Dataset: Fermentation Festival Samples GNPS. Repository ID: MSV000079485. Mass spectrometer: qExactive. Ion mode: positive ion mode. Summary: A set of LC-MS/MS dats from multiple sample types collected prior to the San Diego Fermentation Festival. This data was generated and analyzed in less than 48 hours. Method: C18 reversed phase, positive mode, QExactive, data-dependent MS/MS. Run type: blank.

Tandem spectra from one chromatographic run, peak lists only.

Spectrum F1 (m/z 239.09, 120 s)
105.034,0.10  174.937,0.07  192.948,0.38  200.058,0.05  200.919,0.20  215.963,0.30  218.930,0.08  220.958,0.05  239.088,1.00

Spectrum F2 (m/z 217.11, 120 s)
101.060,0.05  111.044,0.42  129.055,0.04  129.070,0.17  147.924,0.03  155.070,0.64  173.081,0.54  175.936,0.05  193.947,1.00  206.936,0.11  211.957,0.05

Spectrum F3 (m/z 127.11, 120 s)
109.028,0.03  109.065,0.30  109.101,1.00  116.966,0.31  127.112,0.25

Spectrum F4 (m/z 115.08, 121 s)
114.964,0.05  114.971,0.43  115.076,0.51  115.095,1.00

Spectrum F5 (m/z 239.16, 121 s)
105.034,0.16  124.065,0.13  174.936,0.15  180.152,0.11  192.947,1.00  200.918,0.51  215.963,0.57  218.928,0.22  220.958,0.17  239.161,0.49

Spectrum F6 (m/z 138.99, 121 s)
113.964,0.02  114.971,0.03  115.970,1.00  121.028,0.16  121.101,0.02

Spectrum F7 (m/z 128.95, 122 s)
101.060,0.06  105.955,0.05  111.081,0.67  111.117,0.07  114.971,0.04  128.951,1.00

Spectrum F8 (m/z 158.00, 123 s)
102.092,0.03  106.992,0.84  111.969,0.07  125.003,1.00  158.003,0.03

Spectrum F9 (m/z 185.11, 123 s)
102.971,0.19  104.074,0.16  107.085,0.35  109.101,0.34  111.081,0.32  114.956,0.83  115.963,0.23  116.973,0.34  117.980,1.00  119.990,0.19  139.076,0.21  139.112,0.72  143.959,0.19  161.968,0.22  167.106,0.36  167.143,0.70

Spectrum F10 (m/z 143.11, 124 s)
102.013,0.13  107.086,0.05  113.964,0.02  114.966,0.08  116.966,0.04  117.966,0.03  118.963,0.02  120.024,1.00  125.060,0.03  125.096,0.11  132.977,0.02  143.107,0.08

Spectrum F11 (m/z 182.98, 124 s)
105.034,0.08  113.964,1.00  116.966,0.03  131.974,0.21  139.982,0.03  141.959,0.28  141.977,0.15  155.975,0.03  159.969,0.18

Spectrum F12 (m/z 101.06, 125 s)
101.060,1.00  101.079,0.89

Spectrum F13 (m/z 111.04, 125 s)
101.400,1.00

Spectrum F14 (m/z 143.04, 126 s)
102.013,0.16  107.086,0.05  113.964,0.02  114.966,0.10  116.966,0.06  117.966,0.05  118.963,0.02  120.024,1.00  125.060,0.02  125.096,0.10

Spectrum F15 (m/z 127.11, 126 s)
109.065,0.26  109.101,1.00  116.966,0.34  127.112,0.20

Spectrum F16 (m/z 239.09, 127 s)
105.034,0.18  161.175,0.05  170.106,0.04  192.948,0.38  200.918,0.22  215.964,0.22  218.929,0.10  220.959,0.07  228.912,0.05  239.089,1.00

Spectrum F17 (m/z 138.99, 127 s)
114.971,0.04  115.970,1.00  116.972,0.02  121.028,0.16  121.101,0.03

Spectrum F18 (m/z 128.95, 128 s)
101.060,0.06  105.955,0.04  111.045,0.04  111.081,0.49  111.117,0.04  128.951,1.00

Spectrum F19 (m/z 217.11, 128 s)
101.060,0.07  111.044,0.51  129.055,0.08  129.070,0.21  155.070,0.72  173.081,0.73  175.936,0.05  193.947,1.00  194.963,0.04  199.095,0.06  200.177,0.04  206.936,0.15

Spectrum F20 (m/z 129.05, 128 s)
101.060,0.29  105.955,0.09  111.044,0.10  111.081,1.00  111.117,0.17  111.969,0.14  122.874,0.08  129.053,0.35

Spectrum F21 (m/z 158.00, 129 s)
102.092,0.03  106.992,0.82  111.968,0.05  125.003,1.00  158.003,0.06

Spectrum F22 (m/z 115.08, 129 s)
114.971,0.39  115.076,0.54  115.095,1.00  115.123,0.08

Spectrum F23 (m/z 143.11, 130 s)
102.013,0.19  107.086,0.07  114.965,0.11  116.966,0.06  117.966,0.06  118.963,0.03  120.024,1.00  125.060,0.03  125.096,0.14  143.107,0.11

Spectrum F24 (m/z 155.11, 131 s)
109.101,0.12  111.081,0.03  113.964,1.00  131.953,0.05  131.974,0.22  137.096,0.05  137.132,0.04  155.107,0.06

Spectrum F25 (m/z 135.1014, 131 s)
105.071,0.06  107.049,0.47  107.086,1.00  116.966,0.07

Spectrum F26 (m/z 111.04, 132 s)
109.024,1.00

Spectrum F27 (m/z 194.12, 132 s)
104.881,0.01  107.049,0.03  108.081,0.02  116.966,0.03  118.955,0.02  124.968,0.01  135.044,0.40  135.104,0.06  136.112,0.28  141.970,0.24  142.978,0.10  147.957,0.03  152.962,0.01  156.957,0.05  162.871,0.01  170.973,0.44  194.117,1.00

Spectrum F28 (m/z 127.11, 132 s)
102.897,0.03  102.970,0.03  109.065,0.25  109.101,1.00  116.966,0.29  118.075,0.03  127.112,0.29

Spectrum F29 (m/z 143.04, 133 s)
101.951,0.02  102.013,0.17  107.086,0.06  113.964,0.06  114.966,0.09  116.966,0.07  117.966,0.05  120.024,1.00  125.060,0.05  125.096,0.11

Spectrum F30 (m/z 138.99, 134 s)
114.971,0.03  115.970,1.00  116.972,0.02  121.029,0.15  121.101,0.04
